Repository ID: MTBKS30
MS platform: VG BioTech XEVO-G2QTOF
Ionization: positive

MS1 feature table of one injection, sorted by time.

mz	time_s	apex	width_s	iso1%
344.133	57	1.3e3	3	24
228.051	57	1.2e3	1	-
441.101	57	1.1e3	3	-
187.107	57	9.2e2	2	-
525.167	57	7.1e2	3	52
117.053	57	6.1e2	2	-
95.048	57	5.4e2	2	-
205.117	57	4.7e2	2	-
645.160	57	4.3e2	2	-
183.068	57	4.3e2	1	-
99.044	57	1.0e3	3	-
272.113	57	6.4e2	2	-
171.112	57	5.7e2	1	-
476.164	57	5.2e2	3	-
299.131	57	4.9e2	1	-
279.105	57	4.8e2	2	31
544.130	57	7.7e2	2	-
200.166	57	5.5e2	2	-
253.072	57	5.3e2	1	-
177.040	57	4.8e2	1	-
115.039	57	1.3e3	4	-
69.033	57	1.2e3	3	-
275.994	57	9.0e2	1	-
101.059	57	8.7e2	2	-
294.191	57	7.2e2	4	-
259.081	57	4.8e2	3	-
146.120	57	4.6e2	1	-
686.248	57	1.1e3	2	-
206.102	57	9.7e2	3	-
783.217	57	7.9e2	2	-
659.188	57	6.7e2	1	-
285.119	57	6.3e2	2	-
154.084	57	5.7e2	1	-
241.073	57	4.9e2	1	-
516.191	57	4.2e2	2	-
307.097	57	1.4e3	2	-
289.090	57	1.1e3	2	-
275.992	57	9.6e2	2	-
128.070	57	7.3e2	3	-
143.126	57	7.1e2	2	-
204.121	57	6.5e2	3	-
147.078	57	4.9e2	1	-
490.187	57	4.8e2	1	-
396.035	58	8.0e2	3	-
326.118	58	6.5e2	1	-
186.077	58	6.4e2	0	-
460.209	58	5.5e2	1	-
136.075	58	9.4e2	2	-
307.103	58	9.0e2	1	-
172.097	58	6.6e2	5	-
496.198	58	6.1e2	1	-
1189.431	58	5.1e2	3	-
263.050	58	4.6e2	1	-
176.090	58	4.3e2	5	-
158.117	58	7.5e2	3	-
354.107	58	7.1e2	4	-
659.179	58	5.8e2	3	-
166.087	58	5.4e2	1	-
705.188	58	4.5e2	1	-
277.027	58	4.4e2	1	-
256.082	58	1.0e3	3	-
323.075	58	8.0e2	2	-
117.055	58	7.5e2	1	-
143.033	58	6.4e2	5	-
188.127	58	6.3e2	2	-
309.087	58	4.3e2	2	-
275.066	58	4.3e2	1	-
131.125	58	5.9e2	1	-
805.173	58	5.3e2	1	42
154.089	58	5.3e2	1	-
384.084	58	4.3e2	3	-
230.154	58	4.2e2	1	-
289.086	58	4.8e2	1	-
241.154	58	1.1e3	3	-
182.081	58	7.9e2	2	-
333.136	58	6.0e2	2	-
137.059	58	5.6e2	2	-
279.049	58	1.1e3	1	-
441.096	58	6.9e2	1	-
179.048	58	4.6e2	2	-
202.143	59	6.6e2	3	-
294.185	59	4.8e2	1	-
783.204	59	4.5e2	1	-
189.039	59	1.1e3	5	-
352.139	59	9.8e2	3	-
664.118	59	6.6e2	4	-
805.173	59	5.0e2	3	-
174.115	59	4.8e2	1	-
463.060	59	7.6e2	1	-
460.201	59	7.6e2	3	-
118.086	59	1.3e3	3	-
246.065	59	5.0e2	1	-
460.209	59	4.5e2	1	-
307.097	59	9.7e2	1	-
242.136	59	4.7e2	2	-
805.190	59	5.1e2	1	-
174.077	60	1.1e3	1	-
277.031	60	6.0e2	2	-
279.047	60	7.9e2	1	-
199.151	60	5.6e2	3	-
463.058	60	8.9e2	2	-
323.077	60	5.0e2	1	-
344.093	60	1.0e3	1	-
279.043	60	4.9e2	1	-
396.035	60	5.1e2	1	-
242.141	61	5.8e2	1	-
405.008	61	7.3e2	7	-
157.017	61	5.3e2	1	-
351.067	61	5.4e2	1	-
189.042	62	6.1e2	1	-
163.061	62	4.2e2	1	-
261.038	62	8.7e2	3	-
344.085	62	5.3e2	1	-
229.156	62	4.8e2	3	-
130.050	62	7.9e2	3	-
275.995	62	5.2e2	3	-
463.061	63	6.4e2	2	-
495.013	63	4.8e2	5	-
138.056	63	4.6e2	2	-
263.014	63	5.5e2	3	-
308.096	63	4.5e2	2	-
131.034	63	4.4e2	2	-
157.013	65	8.9e2	5	-
175.023	65	5.3e2	4	-
189.039	65	9.2e2	5	-
308.090	65	5.4e2	2	11
175.025	65	5.2e2	2	-
131.033	65	4.8e2	3	-
263.018	65	5.3e2	1	-
188.092	66	6.3e2	3	-
128.950	66	5.1e2	7	-
263.020	67	4.9e2	1	-
381.085	68	4.4e2	2	-
210.923	68	4.7e2	1	-
188.092	68	9.0e2	3	-
129.018	69	5.0e2	4	-
204.085	70	4.3e2	2	-
308.088	70	4.3e2	1	-
189.041	71	4.7e2	0	-
160.058	71	4.2e2	1	-
157.014	72	6.1e2	1	-
188.091	72	4.5e2	1	-
118.083	72	6.0e2	1	-
157.010	73	4.4e2	1	-
174.075	73	7.9e2	3	-
118.086	73	5.8e2	3	-
256.085	73	5.7e2	1	-
189.039	73	4.2e2	3	-
124.039	74	6.9e2	3	15
132.137	74	4.7e2	3	-
129.018	74	5.8e2	4	-
128.951	74	4.3e2	5	-
160.061	76	5.6e2	1	-
160.060	77	6.6e2	3	-
133.141	77	6.3e2	3	-
128.106	77	1.1e3	3	-
166.086	77	5.6e2	2	21
307.096	78	1.3e3	2	-
204.123	78	4.3e2	2	-
307.088	78	5.8e2	1	-
160.096	78	8.8e2	2	-
337.091	78	4.6e2	1	-
335.075	78	7.2e2	1	-
352.047	78	4.9e2	2	-
127.039	79	4.4e2	2	-
160.056	79	4.6e2	1	-
157.014	80	4.6e2	2	-
344.134	81	8.1e2	4	26
344.130	81	6.5e2	1	-
229.156	81	4.7e2	2	-
182.081	82	7.6e2	3	-
129.018	82	4.9e2	3	-
309.091	83	4.2e2	1	-
309.095	83	4.5e2	1	-
179.048	84	4.4e2	3	-
198.152	84	7.4e2	1	-
129.020	85	5.8e2	1	-
181.052	86	5.5e2	2	-
229.156	86	6.5e2	4	-
198.149	87	1.2e3	4	-
188.089	87	4.4e2	1	-
137.059	88	7.2e2	2	-
139.002	89	4.5e2	1	-
198.147	90	9.7e2	2	-
129.018	90	6.2e2	5	-
121.062	90	6.0e2	1	-
130.049	91	7.8e2	4	-
198.149	91	5.9e2	3	-
139.002	91	5.2e2	3	-
113.964	93	4.2e2	2	-
241.154	94	4.4e2	4	-
128.950	94	6.0e2	14	-
141.958	96	1.4e3	34	-
130.969	96	4.8e2	1	-
188.091	97	8.1e2	7	13
121.061	97	4.3e2	1	-
344.094	98	7.2e2	1	-
129.019	98	4.8e2	3	-
241.157	98	4.4e2	1	-
229.155	99	4.5e2	4	-
